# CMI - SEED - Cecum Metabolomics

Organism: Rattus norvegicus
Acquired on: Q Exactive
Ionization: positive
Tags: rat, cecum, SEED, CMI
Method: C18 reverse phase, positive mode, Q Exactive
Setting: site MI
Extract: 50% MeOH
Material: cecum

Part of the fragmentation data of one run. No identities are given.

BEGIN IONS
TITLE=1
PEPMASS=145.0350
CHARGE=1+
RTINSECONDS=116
122.019 100
84.960 17
121.966 13
97.008 6
END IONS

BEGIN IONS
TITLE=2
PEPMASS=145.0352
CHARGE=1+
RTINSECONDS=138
122.019 100
121.966 26
84.960 14
97.008 8
62.929 4
END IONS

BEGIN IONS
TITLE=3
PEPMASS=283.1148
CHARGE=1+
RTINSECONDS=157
283.115 100
84.081 12
175.939 7
176.219 6
END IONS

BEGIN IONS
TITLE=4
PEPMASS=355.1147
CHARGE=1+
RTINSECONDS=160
355.115 100
196.144 15
83.060 5
86.096 4
273.911 3
END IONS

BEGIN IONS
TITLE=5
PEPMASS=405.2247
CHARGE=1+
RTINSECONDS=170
405.224 100
387.214 11
86.096 3
86.929 3
END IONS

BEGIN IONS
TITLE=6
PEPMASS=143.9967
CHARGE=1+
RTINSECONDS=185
84.960 100
122.019 96
120.023 91
121.966 52
97.007 33
102.970 18
102.013 8
78.997 8
103.955 8
END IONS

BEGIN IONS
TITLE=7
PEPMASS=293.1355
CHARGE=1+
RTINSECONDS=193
293.136 100
247.076 7
230.153 7
220.168 6
168.102 6
100.923 5
96.120 5
END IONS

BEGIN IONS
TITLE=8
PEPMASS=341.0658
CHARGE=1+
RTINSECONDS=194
341.065 100
323.055 14
295.060 14
284.346 9
129.102 7
119.932 6
122.917 6
183.996 6
END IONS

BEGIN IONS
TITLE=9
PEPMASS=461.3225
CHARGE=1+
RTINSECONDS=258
461.323 100
442.387 22
86.096 10
404.891 6
447.412 5
127.886 5
79.929 5
61.043 4
END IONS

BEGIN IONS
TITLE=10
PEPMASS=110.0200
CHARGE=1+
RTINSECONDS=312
87.004 100
77.999 12
96.009 10
67.054 8
72.937 4
END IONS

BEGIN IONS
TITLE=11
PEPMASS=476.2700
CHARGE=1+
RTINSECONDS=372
433.232 100
313.273 50
415.223 30
434.234 27
120.966 12
476.274 10
195.002 9
408.335 7
353.265 7
303.834 7
104.010 6
61.076 6
END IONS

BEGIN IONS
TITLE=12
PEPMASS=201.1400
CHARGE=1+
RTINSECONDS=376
201.138 100
131.085 6
126.137 4
145.102 4
137.005 4
134.022 4
51.056 3
END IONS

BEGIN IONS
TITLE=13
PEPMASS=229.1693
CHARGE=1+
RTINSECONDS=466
229.170 100
71.103 5
END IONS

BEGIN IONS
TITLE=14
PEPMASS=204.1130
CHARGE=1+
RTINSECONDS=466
113.963 100
131.974 37
154.990 8
72.937 8
162.127 5
END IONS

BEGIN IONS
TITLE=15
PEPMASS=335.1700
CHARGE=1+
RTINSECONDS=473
335.165 100
333.152 29
90.947 9
200.983 7
72.937 7
END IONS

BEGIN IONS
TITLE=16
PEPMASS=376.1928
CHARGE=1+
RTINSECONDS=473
335.166 100
333.151 22
336.170 15
331.133 6
END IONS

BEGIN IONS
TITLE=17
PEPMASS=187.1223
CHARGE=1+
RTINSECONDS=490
187.122 100
88.021 21
122.964 10
83.086 4
END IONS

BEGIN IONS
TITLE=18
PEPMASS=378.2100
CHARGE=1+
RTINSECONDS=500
337.182 100
355.193 48
335.166 33
338.184 18
328.727 6
228.859 5
87.977 5
185.166 5
55.935 5
54.967 4
END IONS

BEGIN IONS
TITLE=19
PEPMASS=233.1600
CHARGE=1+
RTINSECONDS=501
174.127 100
148.112 54
210.127 38
172.855 38
END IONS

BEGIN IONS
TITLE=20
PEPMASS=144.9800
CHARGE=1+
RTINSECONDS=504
121.966 100
62.929 21
103.955 13
144.982 4
END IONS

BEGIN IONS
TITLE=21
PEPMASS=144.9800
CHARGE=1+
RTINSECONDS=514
121.966 100
62.929 18
103.955 15
144.982 5
END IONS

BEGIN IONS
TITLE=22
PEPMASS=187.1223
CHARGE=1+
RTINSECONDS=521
187.122 100
122.964 12
88.021 11
145.980 2
83.086 2
98.853 1
END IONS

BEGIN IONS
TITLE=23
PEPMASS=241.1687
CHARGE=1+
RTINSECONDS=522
241.169 100
159.874 7
123.102 6
78.958 5
55.943 5
END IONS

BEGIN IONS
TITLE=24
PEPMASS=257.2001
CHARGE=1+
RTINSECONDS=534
257.201 100
87.977 13
173.988 8
142.867 7
247.019 6
235.907 5
57.070 4
END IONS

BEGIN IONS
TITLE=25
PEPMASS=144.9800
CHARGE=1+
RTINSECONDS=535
121.966 100
62.929 18
103.955 13
END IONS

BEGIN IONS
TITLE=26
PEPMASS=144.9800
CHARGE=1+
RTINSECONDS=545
121.966 100
62.929 18
103.955 15
144.982 4
END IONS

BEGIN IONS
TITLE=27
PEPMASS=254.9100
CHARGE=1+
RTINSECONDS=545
208.884 100
183.902 89
128.071 79
END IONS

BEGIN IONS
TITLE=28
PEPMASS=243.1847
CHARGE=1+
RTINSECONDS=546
243.185 100
75.913 6
134.961 6
73.880 5
END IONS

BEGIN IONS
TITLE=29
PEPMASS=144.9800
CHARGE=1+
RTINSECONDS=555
121.966 100
62.929 20
103.955 15
144.982 5
END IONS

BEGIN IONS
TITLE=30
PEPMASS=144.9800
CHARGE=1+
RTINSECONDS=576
121.966 100
62.929 20
103.955 13
144.982 5
END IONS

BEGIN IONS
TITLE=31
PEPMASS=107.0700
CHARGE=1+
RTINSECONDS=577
107.073 100
93.057 9
88.892 8
END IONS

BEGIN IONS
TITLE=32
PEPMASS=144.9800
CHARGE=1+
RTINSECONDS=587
121.966 100
62.929 18
103.955 17
END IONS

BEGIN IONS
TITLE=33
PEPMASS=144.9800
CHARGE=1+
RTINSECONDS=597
121.966 100
62.929 23
103.955 15
144.982 4
END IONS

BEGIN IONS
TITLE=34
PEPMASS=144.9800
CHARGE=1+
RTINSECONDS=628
121.966 100
62.929 19
103.955 14
END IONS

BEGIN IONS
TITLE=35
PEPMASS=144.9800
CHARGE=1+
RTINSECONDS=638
121.966 100
62.929 20
103.955 15
144.982 5
END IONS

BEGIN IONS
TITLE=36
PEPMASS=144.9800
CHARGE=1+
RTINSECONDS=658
121.966 100
62.929 21
103.955 13
144.982 5
END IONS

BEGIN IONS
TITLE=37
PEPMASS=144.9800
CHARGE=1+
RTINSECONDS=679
121.966 100
62.929 21
103.956 18
END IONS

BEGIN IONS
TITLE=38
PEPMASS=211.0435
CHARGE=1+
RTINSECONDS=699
152.006 100
151.048 16
151.011 14
168.077 10
END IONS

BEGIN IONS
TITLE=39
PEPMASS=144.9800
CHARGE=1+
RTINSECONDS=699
121.966 100
62.929 19
103.956 11
END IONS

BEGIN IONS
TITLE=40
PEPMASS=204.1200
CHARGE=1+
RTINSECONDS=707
113.963 100
131.974 35
122.071 11
187.098 11
162.103 9
163.098 9
154.990 7
186.101 6
72.937 6
121.076 5
112.967 4
END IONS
